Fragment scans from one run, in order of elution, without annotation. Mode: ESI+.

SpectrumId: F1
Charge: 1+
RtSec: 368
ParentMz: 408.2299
masses: [408.228,372.250,264.881,375.734,342.242,70.024,377.119,98.949,205.979,67.075]
heights: [999,26,17,17,15,11,11,11,10,10]

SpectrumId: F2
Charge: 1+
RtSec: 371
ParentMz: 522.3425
masses: [522.336,110.096,504.332,505.333,434.324,435.329,416.316,487.325]
heights: [999,96,88,77,72,40,32,19]

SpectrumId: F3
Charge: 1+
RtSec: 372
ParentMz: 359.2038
masses: [359.203,230.185,341.176]
heights: [999,9,5]

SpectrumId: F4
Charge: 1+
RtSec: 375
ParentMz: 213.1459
masses: [213.146,185.095,185.131,157.101,171.117,171.080,143.085,153.090,195.116,195.080]
heights: [999,77,49,44,41,33,23,23,23,20]

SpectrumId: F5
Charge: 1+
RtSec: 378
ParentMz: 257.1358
masses: [257.135]
heights: [999]

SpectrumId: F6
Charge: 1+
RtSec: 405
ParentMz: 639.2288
masses: [493.305,639.222,511.314,173.096,326.210,303.206,413.279,494.311,133.088,152.106]
heights: [999,221,180,143,137,102,95,94,59,56]

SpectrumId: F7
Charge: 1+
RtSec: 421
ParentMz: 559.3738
masses: [559.372,543.367,542.365,541.363,533.185,417.701]
heights: [999,175,151,74,11,11]

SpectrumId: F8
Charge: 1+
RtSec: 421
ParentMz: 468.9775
masses: [468.976,174.067,169.013,175.075,186.015,300.971,326.950,342.072,176.078,324.062]
heights: [999,135,63,55,21,12,12,11,6,6]

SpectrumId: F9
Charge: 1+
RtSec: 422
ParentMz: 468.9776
masses: [468.976,174.067,169.013,175.075,186.015,342.072,326.950,300.971,324.062,176.078]
heights: [999,120,54,48,17,12,11,11,6,6]

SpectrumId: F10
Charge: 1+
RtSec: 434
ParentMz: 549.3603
masses: [549.360,487.321]
heights: [999,6]

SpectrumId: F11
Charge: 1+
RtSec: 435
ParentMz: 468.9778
masses: [468.977,174.067,175.075,169.013,186.015,326.951,342.072,300.971,327.050]
heights: [999,115,47,46,17,13,12,8,6]

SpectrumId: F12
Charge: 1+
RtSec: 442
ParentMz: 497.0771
masses: [133.100,119.085,211.149,105.070,131.086,143.086,93.070,157.101,171.117,159.117]
heights: [999,860,834,832,828,691,688,639,607,601]

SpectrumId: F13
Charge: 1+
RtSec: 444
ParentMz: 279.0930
masses: [279.093,247.132,219.056,261.144,219.138,219.100,233.151,205.121,177.127,237.128]
heights: [999,20,19,18,18,16,15,14,12,12]

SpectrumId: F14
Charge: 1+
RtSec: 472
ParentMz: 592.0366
masses: [372.148,374.145,592.035,258.125,574.024,454.070,354.137,96.080,429.990,260.122]
heights: [999,395,380,227,65,64,61,46,46,40]

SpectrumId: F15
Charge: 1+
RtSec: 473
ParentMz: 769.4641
masses: [769.461,709.438,710.443,691.428,692.430,751.451,752.437,673.407,372.008,65.939]
heights: [999,407,197,109,86,65,52,31,19,18]

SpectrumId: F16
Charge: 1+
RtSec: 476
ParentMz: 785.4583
masses: [785.454,725.434,726.439,707.428,708.421,768.435,767.433,689.411,380.205,240.110]
heights: [999,251,120,90,52,50,48,36,32,25]

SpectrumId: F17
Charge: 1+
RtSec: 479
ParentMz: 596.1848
masses: [388.342,578.365,184.074,104.107,551.361,465.235,507.235,319.936,166.876,68.013]
heights: [999,979,950,648,635,631,597,578,571,565]

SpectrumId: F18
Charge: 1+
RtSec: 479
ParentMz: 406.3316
masses: [406.273,406.065,406.231,406.126,406.191,405.304]
heights: [999,740,641,639,356,193]

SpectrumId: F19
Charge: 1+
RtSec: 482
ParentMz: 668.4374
masses: [536.393,668.435,518.382,500.370,444.343,650.420,210.184,312.217,156.101,238.180]
heights: [999,925,413,162,58,40,37,36,36,32]

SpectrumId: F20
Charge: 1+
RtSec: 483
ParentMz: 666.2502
masses: [538.335,480.290,386.215,371.715,162.050,375.197,196.013,662.174]
heights: [999,24,19,11,11,10,10,10]

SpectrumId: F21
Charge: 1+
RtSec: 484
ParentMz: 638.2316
masses: [91.986,387.343,257.864,481.453,80.108,129.854,473.990,111.095]
heights: [999,969,890,811,775,772,761,747]

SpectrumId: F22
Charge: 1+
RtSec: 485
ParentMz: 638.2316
masses: [184.073,104.106,510.333,492.311,135.079]
heights: [999,365,104,94,35]

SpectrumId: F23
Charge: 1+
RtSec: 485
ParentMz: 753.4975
masses: [753.495,753.613,753.664]
heights: [999,33,29]

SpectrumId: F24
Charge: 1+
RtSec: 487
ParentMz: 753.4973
masses: [753.494,753.613,753.662]
heights: [999,32,29]

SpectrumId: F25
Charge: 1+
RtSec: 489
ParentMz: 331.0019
masses: [98.984,176.989,116.994,174.992,140.010,100.988,159.041,313.179,252.997,285.184]
heights: [999,170,94,93,31,28,21,16,12,11]

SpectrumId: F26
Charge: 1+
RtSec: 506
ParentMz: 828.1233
masses: [536.319,538.335,466.277,346.184,386.215,572.291,664.231,700.200,373.206,412.232]
heights: [999,393,139,72,50,49,47,36,25,21]

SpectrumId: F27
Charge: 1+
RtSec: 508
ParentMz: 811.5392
masses: [811.535,811.665,811.723]
heights: [999,41,35]

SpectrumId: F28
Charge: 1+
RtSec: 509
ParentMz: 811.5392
masses: [811.536,152.023]
heights: [999,5]

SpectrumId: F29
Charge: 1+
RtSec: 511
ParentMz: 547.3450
masses: [547.343]
heights: [999]

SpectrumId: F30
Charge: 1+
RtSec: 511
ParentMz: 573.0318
masses: [169.025,124.999,267.003,505.334,343.011,411.739,550.057,359.390,491.333,128.070]
heights: [999,927,335,326,221,93,90,89,89,83]

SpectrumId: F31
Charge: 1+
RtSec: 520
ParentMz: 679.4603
masses: [679.458]
heights: [999]

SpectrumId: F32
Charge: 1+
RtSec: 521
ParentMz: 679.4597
masses: [679.458,679.602,679.557]
heights: [999,31,29]

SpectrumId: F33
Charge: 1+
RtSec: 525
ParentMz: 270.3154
masses: [270.315,243.174]
heights: [999,38]

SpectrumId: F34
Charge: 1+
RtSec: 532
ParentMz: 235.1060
masses: [235.106,151.039,111.053,152.042]
heights: [999,537,203,26]

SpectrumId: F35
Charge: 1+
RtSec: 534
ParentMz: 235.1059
masses: [235.106,151.039,111.053,152.042]
heights: [999,474,177,10]

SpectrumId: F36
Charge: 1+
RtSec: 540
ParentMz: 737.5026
masses: [737.499]
heights: [999]

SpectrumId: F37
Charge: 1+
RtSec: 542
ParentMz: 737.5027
masses: [737.500]
heights: [999]

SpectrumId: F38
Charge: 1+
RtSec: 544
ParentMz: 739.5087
masses: [739.505,720.315,97.060,630.598,230.220,176.952,533.034,52.013,552.877]
heights: [999,7,6,6,6,6,6,5,5]

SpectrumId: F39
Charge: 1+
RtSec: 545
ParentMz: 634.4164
masses: [634.414,443.298,444.301,406.206,192.124,159.066,459.350,458.344,285.243,407.210]
heights: [999,40,37,34,33,33,32,31,28,26]

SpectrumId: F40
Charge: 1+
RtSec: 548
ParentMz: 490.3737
masses: [490.375,104.106,132.101,178.107,86.096,252.144,479.996,299.256,192.122]
heights: [999,306,102,38,14,6,6,5,5]

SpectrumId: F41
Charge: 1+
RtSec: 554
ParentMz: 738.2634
masses: [736.493,550.706,564.853,199.067,357.314,169.141,54.064,123.874]
heights: [999,275,246,215,206,202,191,184]

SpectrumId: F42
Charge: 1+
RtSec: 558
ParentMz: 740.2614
masses: [574.372,576.384,575.375,578.395,577.393,132.101,400.234,740.251,440.259,480.291]
heights: [999,577,282,92,79,57,56,47,45,45]

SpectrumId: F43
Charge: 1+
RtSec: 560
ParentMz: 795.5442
masses: [795.541]
heights: [999]

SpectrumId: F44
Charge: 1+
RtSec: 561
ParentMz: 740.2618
masses: [574.372,576.382,575.374,577.389,578.396,400.233,320.168,612.341,132.101,190.107]
heights: [999,461,298,69,65,51,41,39,38,37]

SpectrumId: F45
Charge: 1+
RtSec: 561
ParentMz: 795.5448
masses: [795.541,795.724,795.670]
heights: [999,36,35]

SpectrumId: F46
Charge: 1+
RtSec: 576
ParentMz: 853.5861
masses: [853.582,853.786]
heights: [999,36]

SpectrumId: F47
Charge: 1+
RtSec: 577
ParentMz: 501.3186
masses: [416.485]
heights: [999]

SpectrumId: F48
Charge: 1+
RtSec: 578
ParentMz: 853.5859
masses: [853.583,124.999,169.026,184.072,133.085,89.059,213.051,281.771,838.317,301.104]
heights: [999,65,33,24,12,11,7,7,7,7]

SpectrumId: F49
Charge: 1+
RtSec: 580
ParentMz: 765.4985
masses: [765.494,124.999,169.026,104.106,89.059,217.256,418.702]
heights: [999,25,16,11,7,6,5]

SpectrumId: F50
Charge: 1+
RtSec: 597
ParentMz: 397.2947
masses: [397.289,365.247,165.090,392.070,337.409,352.353,194.896,391.170,93.064,161.972]
heights: [999,71,63,34,33,32,32,30,28,28]

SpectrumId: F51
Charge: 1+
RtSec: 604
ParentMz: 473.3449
masses: [473.339,59.049,109.101,95.085,123.116,455.297,135.116,121.100,87.044,81.069]
heights: [999,11,9,8,8,8,7,7,7,6]

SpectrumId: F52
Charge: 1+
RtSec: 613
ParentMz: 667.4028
masses: [667.400,667.541]
heights: [999,28]

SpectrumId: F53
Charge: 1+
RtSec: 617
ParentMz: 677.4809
masses: [677.478]
heights: [999]

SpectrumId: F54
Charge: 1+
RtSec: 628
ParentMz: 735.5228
masses: [735.520,735.682]
heights: [999,29]

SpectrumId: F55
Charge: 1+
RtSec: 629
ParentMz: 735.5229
masses: [735.519]
heights: [999]

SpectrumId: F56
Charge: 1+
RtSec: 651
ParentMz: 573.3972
masses: [573.394]
heights: [999]

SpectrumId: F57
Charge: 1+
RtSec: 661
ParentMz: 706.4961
masses: [523.295,327.076,579.359,149.188,216.975,111.861,170.849,523.137,292.326,461.478]
heights: [999,577,457,345,337,330,326,321,311,308]

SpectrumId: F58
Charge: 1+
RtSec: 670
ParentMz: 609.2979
masses: [609.295,549.275,548.271,547.265,495.156,479.419,324.290,581.296,145.102,577.270]
heights: [999,845,94,69,65,56,47,29,28,28]

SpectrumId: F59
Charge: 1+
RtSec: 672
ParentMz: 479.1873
masses: [474.180,274.122,451.164,260.106,275.129,261.114,456.169,479.186,316.169,191.036]
heights: [999,494,329,295,238,233,219,208,206,157]

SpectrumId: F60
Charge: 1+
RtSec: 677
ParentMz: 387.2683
masses: [373.142,372.135,371.127]
heights: [999,977,688]

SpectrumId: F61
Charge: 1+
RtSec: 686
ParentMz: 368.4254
masses: [368.424,368.111]
heights: [999,16]

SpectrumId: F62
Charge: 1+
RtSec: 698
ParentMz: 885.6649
masses: [885.660,631.326,632.329,558.371,657.343,83.108,351.199,303.224,658.343,347.094]
heights: [999,25,14,12,9,7,6,6,6,5]

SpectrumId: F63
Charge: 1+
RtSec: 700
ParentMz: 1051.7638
masses: [1051.758,999.435,515.140,238.053,259.201,654.162,169.798,344.987,256.904,867.296]
heights: [999,10,9,9,9,9,9,9,8,8]

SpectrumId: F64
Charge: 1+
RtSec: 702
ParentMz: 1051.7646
masses: [1051.759,424.823,550.236,771.506,186.134,188.153,402.444,143.184,64.942,74.929]
heights: [999,14,11,11,10,10,9,9,9,9]

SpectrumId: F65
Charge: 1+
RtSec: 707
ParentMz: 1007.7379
masses: [1007.733,702.286,705.718,877.763,814.814,275.331,119.153,50.049,441.144,355.220]
heights: [999,14,12,12,10,10,10,10,10,10]

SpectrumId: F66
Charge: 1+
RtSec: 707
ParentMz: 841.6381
masses: [841.635,227.201,127.126,324.055,255.798]
heights: [999,8,6,6,5]

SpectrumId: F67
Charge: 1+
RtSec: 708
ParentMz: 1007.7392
masses: [1007.733,187.856,250.755,168.097,507.477,993.650,767.537,258.821,354.166,256.883]
heights: [999,7,7,6,6,6,6,6,6,6]

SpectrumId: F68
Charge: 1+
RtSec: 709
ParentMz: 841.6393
masses: [841.635,227.200,228.202]
heights: [999,19,18]

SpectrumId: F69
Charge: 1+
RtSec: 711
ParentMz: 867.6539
masses: [867.650,311.294,704.521,160.096,682.472,290.361,820.400,526.174,60.950]
heights: [999,13,11,7,7,7,6,6,5]

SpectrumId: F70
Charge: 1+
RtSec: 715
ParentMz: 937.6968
masses: [937.693,278.300,90.951,93.051,337.217,79.940,318.118,194.238,214.988,628.768]
heights: [999,14,14,13,13,12,12,12,12,12]

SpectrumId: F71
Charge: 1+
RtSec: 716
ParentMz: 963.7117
masses: [963.708,452.041,293.259,641.312,780.929,673.599,196.017,225.232,59.046,656.216]
heights: [999,6,6,6,6,6,6,6,5,5]

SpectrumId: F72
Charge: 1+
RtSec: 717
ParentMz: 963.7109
masses: [963.707,963.882,963.951]
heights: [999,30,28]

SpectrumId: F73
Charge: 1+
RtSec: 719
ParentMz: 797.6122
masses: [797.609]
heights: [999]

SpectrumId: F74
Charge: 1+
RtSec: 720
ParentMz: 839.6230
masses: [839.619,576.404,639.431,656.373,640.439,837.981,149.994,575.405,153.122,705.647]
heights: [999,23,22,14,13,12,12,11,9,9]

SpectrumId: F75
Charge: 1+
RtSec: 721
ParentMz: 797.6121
masses: [797.608]
heights: [999]

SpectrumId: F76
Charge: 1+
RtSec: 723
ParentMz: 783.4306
masses: [555.219,783.426,556.222,270.985,273.179,329.027,288.995,453.286,307.224,274.182]
heights: [999,480,236,108,90,50,18,17,15,15]

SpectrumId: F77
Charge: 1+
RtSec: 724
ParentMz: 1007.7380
masses: [1007.732,767.866,318.958,154.959,782.240,989.831,204.023,878.671,440.108,174.216]
heights: [999,21,17,17,15,15,15,15,14,14]

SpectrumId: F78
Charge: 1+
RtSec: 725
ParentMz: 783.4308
masses: [555.219,783.426,556.222,270.985,273.179,329.027,288.994,453.277,274.182,307.223]
heights: [999,443,230,107,87,55,22,14,11,10]

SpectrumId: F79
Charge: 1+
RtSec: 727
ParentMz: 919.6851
masses: [919.680,283.261,354.998,199.127,664.651,99.074,223.037,148.931,437.280,124.907]
heights: [999,7,6,6,6,6,6,6,6,5]

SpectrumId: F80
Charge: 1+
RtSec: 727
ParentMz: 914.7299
masses: [309.278,307.262,631.319,377.308,194.230,313.238,249.956,181.115,387.771,115.116]
heights: [999,500,214,77,68,67,66,63,63,62]

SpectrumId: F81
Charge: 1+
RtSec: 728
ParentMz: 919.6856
masses: [919.682,540.382]
heights: [999,5]

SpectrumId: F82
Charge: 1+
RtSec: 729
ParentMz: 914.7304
masses: [309.278,307.262,632.331,631.324,686.370,347.094,685.368,109.101,849.772,81.069]
heights: [999,562,243,165,96,60,48,45,27,26]

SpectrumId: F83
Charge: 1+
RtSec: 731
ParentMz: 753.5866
masses: [753.582,227.201]
heights: [999,5]

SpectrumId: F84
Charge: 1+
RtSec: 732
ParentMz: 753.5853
masses: [753.582,753.751,753.702]
heights: [999,33,29]

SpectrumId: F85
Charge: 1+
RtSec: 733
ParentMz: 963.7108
masses: [963.707,227.201,150.806,696.977,761.401,283.263,59.087,681.540,848.555,302.171]
heights: [999,14,13,13,11,10,10,10,10,10]

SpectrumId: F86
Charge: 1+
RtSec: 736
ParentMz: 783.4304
masses: [555.219,783.426,556.222,270.985,273.179,329.027,288.996,453.278,230.992,274.181]
heights: [999,452,230,107,87,49,23,15,11,11]

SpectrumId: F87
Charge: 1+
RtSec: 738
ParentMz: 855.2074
masses: [855.205,629.413,371.218,355.222,297.182,333.243,373.236,369.383,353.209,443.674]
heights: [999,504,378,218,204,152,127,93,81,66]

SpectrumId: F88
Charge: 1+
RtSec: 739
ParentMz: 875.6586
masses: [875.655,603.214,696.425,639.943,397.313,601.203,667.157,177.798,166.914,91.071]
heights: [999,17,6,5,5,5,5,5,5,5]

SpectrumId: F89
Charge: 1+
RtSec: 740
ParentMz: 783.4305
masses: [555.219,783.425,556.221,270.985,273.179,329.026,227.200,362.339,288.996,453.283]
heights: [999,425,190,117,84,48,45,23,23,18]

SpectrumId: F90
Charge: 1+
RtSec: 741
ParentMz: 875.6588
masses: [875.655,603.217,443.118]
heights: [999,19,5]

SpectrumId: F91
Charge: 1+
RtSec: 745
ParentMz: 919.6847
masses: [919.681,257.221,285.242,677.404,638.667,165.858,72.088,618.040,637.945,72.951]
heights: [999,10,10,10,9,9,9,9,9,8]

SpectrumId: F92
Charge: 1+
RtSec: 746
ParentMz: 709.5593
masses: [709.556]
heights: [999]

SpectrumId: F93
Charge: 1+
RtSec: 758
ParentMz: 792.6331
masses: [792.634,227.200,454.119,145.042,167.216,238.849,637.287,760.608,484.885,57.957]
heights: [999,134,41,30,29,28,28,28,27,27]

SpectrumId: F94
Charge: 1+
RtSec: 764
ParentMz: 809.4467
masses: [555.219,581.234,809.440,270.985,299.196,329.027,273.178,288.996,582.233,453.277]
heights: [999,863,836,184,140,117,102,47,39,37]

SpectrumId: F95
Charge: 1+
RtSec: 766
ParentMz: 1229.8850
masses: [1229.875,309.276,462.377,1011.409,295.185,283.262,432.049,255.088,549.875,744.400]
heights: [999,103,64,61,41,41,41,39,38,37]

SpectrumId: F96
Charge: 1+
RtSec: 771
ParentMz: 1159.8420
masses: [1159.835,718.524,317.117,246.733,439.833,327.663,485.692,50.978,103.056]
heights: [999,48,42,39,38,37,35,34,33]

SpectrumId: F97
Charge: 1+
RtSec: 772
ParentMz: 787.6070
masses: [787.603,561.447,325.233,562.447,351.249,198.975,105.932,252.772,435.236,712.510]
heights: [999,145,58,51,35,18,10,10,10,9]

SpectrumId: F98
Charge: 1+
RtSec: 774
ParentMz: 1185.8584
masses: [1185.854,362.712,230.284,996.003,127.974,645.984,1125.358,88.940,203.087,105.893]
heights: [999,41,35,33,33,33,33,32,32,32]

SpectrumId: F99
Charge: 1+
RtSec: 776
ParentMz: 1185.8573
masses: [1185.851,702.756,194.823,127.122,398.850,267.900,965.961,311.967,622.069,57.055]
heights: [999,30,30,29,29,28,27,26,26,26]

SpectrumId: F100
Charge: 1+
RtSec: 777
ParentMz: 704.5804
masses: [704.577,523.298,443.333,323.085,672.551,673.547,381.294,447.351,279.061,419.322]
heights: [999,203,102,55,20,10,9,8,7,6]

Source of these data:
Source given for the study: environmental samples
Acquired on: LTQ Orbitrap Elite
Extract: PPL solid-phase extraction
Material: seawater or river water
Setting: surf zone
Latitude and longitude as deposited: 32.63 N, 117.14 W
Method: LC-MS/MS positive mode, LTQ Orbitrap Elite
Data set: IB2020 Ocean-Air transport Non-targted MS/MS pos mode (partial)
